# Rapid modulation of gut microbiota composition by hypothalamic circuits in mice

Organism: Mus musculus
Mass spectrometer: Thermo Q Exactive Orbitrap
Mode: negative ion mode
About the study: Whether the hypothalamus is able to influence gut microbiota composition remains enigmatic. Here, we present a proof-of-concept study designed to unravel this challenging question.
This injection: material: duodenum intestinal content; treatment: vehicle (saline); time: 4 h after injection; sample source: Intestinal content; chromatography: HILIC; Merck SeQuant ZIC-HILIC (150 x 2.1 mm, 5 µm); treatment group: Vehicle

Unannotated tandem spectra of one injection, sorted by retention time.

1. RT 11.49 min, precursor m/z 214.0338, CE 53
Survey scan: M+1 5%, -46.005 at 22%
mass;rel_int
61.0251;13.76
69.9513;17.08
100.0417;30.96
102.0574;100.00
110.0705;15.26
123.0541;16.24
128.0371;71.24
146.0467;77.88
168.0289;51.56

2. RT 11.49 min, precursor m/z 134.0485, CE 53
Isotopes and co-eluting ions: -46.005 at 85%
mass;rel_int
61.9268;14.05
72.0174;22.83
92.0262;22.23
107.0378;46.36
116.0081;20.23
134.0487;100.00

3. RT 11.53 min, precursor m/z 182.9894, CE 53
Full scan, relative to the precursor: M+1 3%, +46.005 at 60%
mass;rel_int
68.9959;100.00
112.9871;22.75

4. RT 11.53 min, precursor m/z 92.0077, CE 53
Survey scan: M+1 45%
mass;rel_int
50.8278;53.94
63.1161;62.33
70.2532;100.00
89.5890;68.41

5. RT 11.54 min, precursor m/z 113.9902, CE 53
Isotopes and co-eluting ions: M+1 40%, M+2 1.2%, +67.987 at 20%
mass;rel_int
68.9270;65.09
70.9706;83.79
80.0177;56.54
91.9903;100.00

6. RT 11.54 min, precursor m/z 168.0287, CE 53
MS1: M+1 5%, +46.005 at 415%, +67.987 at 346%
mass;rel_int
50.9918;15.64
91.9894;24.95
100.0417;60.11
168.0294;100.00

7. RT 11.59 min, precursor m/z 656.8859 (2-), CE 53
mass;rel_int
91.9899;5.15
112.9871;100.00
384.9355;14.76
452.9228;11.74
520.9111;30.35
588.8965;8.78

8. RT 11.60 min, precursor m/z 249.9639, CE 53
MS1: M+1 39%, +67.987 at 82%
mass;rel_int
52.9104;41.87
62.0202;39.67
62.0383;38.92
91.9894;100.00
112.9873;75.24
113.9911;46.68
148.0913;43.33
234.2267;42.68

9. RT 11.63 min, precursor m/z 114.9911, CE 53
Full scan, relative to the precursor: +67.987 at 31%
mass;rel_int
53.0849;36.67
54.0618;44.95
66.4494;48.56
72.7937;50.49
91.9888;100.00

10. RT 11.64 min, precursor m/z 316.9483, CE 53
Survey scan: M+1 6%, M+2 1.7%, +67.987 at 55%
mass;rel_int
112.9870;80.03
113.9906;100.00
142.0366;35.11
173.1818;35.47

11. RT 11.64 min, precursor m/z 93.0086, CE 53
mass;rel_int
61.5299;100.00

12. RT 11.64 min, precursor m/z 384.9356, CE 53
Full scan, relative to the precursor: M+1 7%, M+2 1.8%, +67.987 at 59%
mass;rel_int
53.0708;32.62
79.0589;37.96
112.9872;100.00
113.9910;41.60
328.7429;36.60
355.9803;45.61

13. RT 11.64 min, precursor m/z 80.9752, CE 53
mass;rel_int
50.5301;78.61
64.2319;92.43
72.2368;100.00
78.0485;87.16
79.3116;83.20

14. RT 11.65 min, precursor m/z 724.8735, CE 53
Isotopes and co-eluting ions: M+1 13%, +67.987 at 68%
mass;rel_int
91.9921;7.00
112.9870;100.00
285.0966;6.49
452.9223;15.86
460.8829;5.80
520.9073;6.17
588.8978;22.14
625.8948;7.25
721.7522;6.77

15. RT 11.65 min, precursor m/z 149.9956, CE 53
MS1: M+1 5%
mass;rel_int
54.9854;28.59
57.7180;28.59
60.5526;27.25
65.9321;24.12
77.7319;32.57
87.3527;28.22
91.9902;100.00
110.7197;30.62
146.6806;30.86

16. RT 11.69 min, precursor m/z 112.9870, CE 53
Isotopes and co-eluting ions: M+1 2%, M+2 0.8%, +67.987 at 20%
mass;rel_int
51.9708;30.35
68.9961;80.81
84.9917;100.00
91.9890;45.90

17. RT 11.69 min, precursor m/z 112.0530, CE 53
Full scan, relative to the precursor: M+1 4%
mass;rel_int
51.0617;1.81
58.0296;1.55
93.0603;1.88
112.0531;100.00

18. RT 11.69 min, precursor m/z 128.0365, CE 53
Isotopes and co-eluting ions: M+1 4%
mass;rel_int
91.9896;14.36
99.1671;10.88
111.3540;12.90
128.0366;100.00

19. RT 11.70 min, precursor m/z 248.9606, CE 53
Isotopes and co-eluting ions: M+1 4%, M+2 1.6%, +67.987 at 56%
mass;rel_int
51.9009;23.40
68.9960;32.98
91.9929;100.00
122.0719;30.35

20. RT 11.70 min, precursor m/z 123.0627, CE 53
mass;rel_int
56.1565;36.99
66.1266;38.57
75.0133;66.55
77.0289;100.00
79.7023;37.43
86.7162;46.34
88.5830;45.43
115.3806;49.22
123.0621;54.10

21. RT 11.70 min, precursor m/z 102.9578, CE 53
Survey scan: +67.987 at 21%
mass;rel_int
60.1872;81.35
77.3106;91.46
77.4314;100.00

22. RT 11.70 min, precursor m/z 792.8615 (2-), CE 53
mass;rel_int
112.9871;100.00
517.5635;9.63
520.9105;24.32
588.8978;24.15
656.8918;50.73
670.7474;10.89
724.8712;12.55
885.8181;12.16
1012.0284;11.51
1498.4352;14.40

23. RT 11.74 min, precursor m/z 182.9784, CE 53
mass;rel_int
68.9958;100.00
112.9872;25.34

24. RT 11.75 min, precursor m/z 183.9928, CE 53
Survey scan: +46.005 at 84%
mass;rel_int
68.9958;100.00
69.9993;42.02
107.0356;14.05
113.9909;20.09

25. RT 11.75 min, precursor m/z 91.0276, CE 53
mass;rel_int
51.2296;100.00
51.3816;94.78

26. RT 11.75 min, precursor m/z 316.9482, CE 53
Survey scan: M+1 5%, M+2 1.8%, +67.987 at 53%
mass;rel_int
88.0456;75.00
91.9900;78.52
189.1776;100.00
272.2801;83.59
288.7607;73.14

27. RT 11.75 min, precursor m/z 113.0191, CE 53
mass;rel_int
62.0413;26.68
68.9959;100.00
84.9914;65.58

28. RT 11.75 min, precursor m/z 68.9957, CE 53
mass;rel_int
50.8165;81.84
53.1114;88.67
54.5254;85.45
55.2476;87.21
61.1983;85.55
64.6694;100.00

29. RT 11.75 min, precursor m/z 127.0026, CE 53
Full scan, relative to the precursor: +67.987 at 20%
mass;rel_int
51.0145;51.51
59.0138;100.00
70.0523;57.67
73.0542;53.86
82.9467;98.49
91.9895;71.00
107.9753;65.62

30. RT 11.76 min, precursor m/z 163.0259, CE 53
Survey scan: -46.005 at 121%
mass;rel_int
66.3726;49.32
66.5402;52.93
67.1704;55.52
91.9925;100.00
99.8430;57.91
142.7394;55.71

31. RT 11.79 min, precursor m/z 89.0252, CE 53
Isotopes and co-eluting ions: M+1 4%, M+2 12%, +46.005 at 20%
mass;rel_int
59.0888;3.15
71.0141;3.51
87.0096;4.09
89.0251;100.00

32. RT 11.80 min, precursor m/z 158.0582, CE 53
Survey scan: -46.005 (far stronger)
mass;rel_int
50.4730;12.41
52.8035;9.89
54.1367;11.18
56.5099;10.60
91.9914;19.75
112.0533;100.00
130.6366;15.42
131.2411;14.39

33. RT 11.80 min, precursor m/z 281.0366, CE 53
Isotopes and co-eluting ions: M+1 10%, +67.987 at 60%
mass;rel_int
84.0462;28.61
91.9915;53.52
105.8862;23.01
127.0524;64.11
127.9393;25.07
145.0629;100.00
202.7774;22.86
233.1435;25.46

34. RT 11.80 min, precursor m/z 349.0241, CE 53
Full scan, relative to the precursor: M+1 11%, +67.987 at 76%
mass;rel_int
63.9155;30.74
70.9287;30.91
79.9236;37.70
91.9929;96.48
104.0459;35.77
145.0634;100.00
258.2989;35.45

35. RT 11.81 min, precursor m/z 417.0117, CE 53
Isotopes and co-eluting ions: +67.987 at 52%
mass;rel_int
91.9890;52.44
124.1675;56.59
145.0630;100.00
175.2014;52.98
201.8324;60.99
338.1332;54.54
355.7634;54.74
409.4136;72.95

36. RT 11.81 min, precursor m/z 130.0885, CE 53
mass;rel_int
61.9883;100.00
83.9403;17.33
88.0410;49.10
91.9901;49.56
130.0886;31.79

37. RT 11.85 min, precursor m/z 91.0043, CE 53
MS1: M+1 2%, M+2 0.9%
mass;rel_int
52.1865;64.79
55.9609;66.26
62.9141;100.00
68.6686;68.21
73.4467;78.08

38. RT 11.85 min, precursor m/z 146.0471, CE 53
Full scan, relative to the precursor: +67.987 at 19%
mass;rel_int
91.8984;44.04
91.9905;59.38
102.0573;100.00
128.0364;47.02
128.0562;54.35
133.9146;39.72

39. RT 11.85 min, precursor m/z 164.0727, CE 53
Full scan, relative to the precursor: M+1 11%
mass;rel_int
91.9897;100.00
94.1220;53.56
108.0024;61.87
147.0465;73.73
147.9875;54.64

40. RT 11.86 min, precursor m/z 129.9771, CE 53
mass;rel_int
53.7830;6.62
61.9883;100.00
69.3959;6.24
69.4520;6.14
72.5098;6.53
88.0411;19.07

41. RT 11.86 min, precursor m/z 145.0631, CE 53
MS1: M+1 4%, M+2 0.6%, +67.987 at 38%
mass;rel_int
78.9066;25.61
91.9891;100.00
102.0577;50.39
124.8379;25.63

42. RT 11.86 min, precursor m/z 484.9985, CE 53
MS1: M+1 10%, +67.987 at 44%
mass;rel_int
70.0978;58.11
84.0441;67.77
145.0629;100.00
450.2143;70.80

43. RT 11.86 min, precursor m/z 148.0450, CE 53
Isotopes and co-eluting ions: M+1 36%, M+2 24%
mass;rel_int
60.3329;58.84
67.8421;65.87
76.5140;66.80
82.1600;63.62
90.5737;64.50
91.9896;100.00
111.4177;75.00
121.8165;69.63
145.0410;70.85
145.2735;68.65

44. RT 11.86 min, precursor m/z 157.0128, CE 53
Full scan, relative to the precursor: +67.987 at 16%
mass;rel_int
54.0126;69.58
78.9596;78.27
89.0253;100.00
91.9932;88.09

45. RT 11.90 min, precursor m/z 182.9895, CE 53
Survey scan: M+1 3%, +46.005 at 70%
mass;rel_int
68.9959;100.00
112.9871;24.60

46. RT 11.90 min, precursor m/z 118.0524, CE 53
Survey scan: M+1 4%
mass;rel_int
72.0093;60.79
74.0250;100.00
91.9892;11.77
106.0654;12.01
118.0523;36.65

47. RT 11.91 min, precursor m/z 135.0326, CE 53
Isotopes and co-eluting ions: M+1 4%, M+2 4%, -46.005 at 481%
mass;rel_int
65.0145;40.62
66.0099;20.43
89.0251;14.15
91.9930;9.13
92.0263;100.00
118.1402;10.11
135.0327;50.49

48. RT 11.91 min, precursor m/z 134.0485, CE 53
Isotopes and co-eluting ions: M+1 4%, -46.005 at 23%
mass;rel_int
57.0362;11.76
57.0886;12.17
92.0264;23.61
107.0380;38.62
114.0540;11.67
134.0486;100.00

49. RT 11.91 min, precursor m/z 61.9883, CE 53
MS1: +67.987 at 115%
mass;rel_int
61.9884;100.00
62.0209;0.65

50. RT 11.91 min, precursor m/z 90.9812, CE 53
mass;rel_int
66.0726;97.75
87.1024;100.00

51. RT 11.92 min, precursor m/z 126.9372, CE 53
mass;rel_int
53.0788;33.79
59.0065;33.89
74.0931;38.92
81.9545;32.28
82.9467;100.00

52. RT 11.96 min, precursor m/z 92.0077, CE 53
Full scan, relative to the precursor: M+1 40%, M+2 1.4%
mass;rel_int
54.5464;78.37
60.1182;73.00
62.2657;86.33
66.9908;100.00
80.1468;86.67
82.7028;82.37
84.6070;93.31
86.7142;80.96
88.4165;83.64

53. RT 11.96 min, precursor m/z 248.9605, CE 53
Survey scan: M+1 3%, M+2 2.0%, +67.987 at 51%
mass;rel_int
51.1107;67.29
84.3677;69.63
91.9928;87.45
96.4105;63.33
98.3635;59.33
106.8007;65.33
112.9871;100.00
124.6927;70.17
135.2041;74.95
171.8209;75.39

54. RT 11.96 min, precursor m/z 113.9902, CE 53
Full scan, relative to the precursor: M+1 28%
mass;rel_int
67.9475;45.02
91.9878;72.41
91.9933;100.00

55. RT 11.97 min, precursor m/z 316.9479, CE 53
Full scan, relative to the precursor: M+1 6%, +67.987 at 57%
mass;rel_int
50.0794;73.83
58.0407;78.12
91.9930;100.00
150.9251;91.89
175.0450;91.99
224.7640;88.04

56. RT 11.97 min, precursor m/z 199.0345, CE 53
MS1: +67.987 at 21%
mass;rel_int
76.1022;42.75
91.0958;38.01
91.9928;44.21
113.0372;65.92
114.0211;100.00
131.0474;96.09

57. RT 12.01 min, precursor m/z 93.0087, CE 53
mass;rel_int
56.0340;82.76
65.0148;100.00
70.1000;85.79
93.0100;97.56

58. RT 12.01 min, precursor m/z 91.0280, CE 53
mass;rel_int
61.8206;96.00
64.8912;93.60
70.6968;100.00

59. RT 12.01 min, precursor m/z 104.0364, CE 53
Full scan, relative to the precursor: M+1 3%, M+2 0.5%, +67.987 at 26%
mass;rel_int
72.0092;52.69
74.0250;100.00
104.0365;54.10

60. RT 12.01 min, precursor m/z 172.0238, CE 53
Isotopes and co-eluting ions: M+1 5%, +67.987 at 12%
mass;rel_int
72.0093;39.99
74.0251;72.71
78.9596;19.69
104.0366;100.00
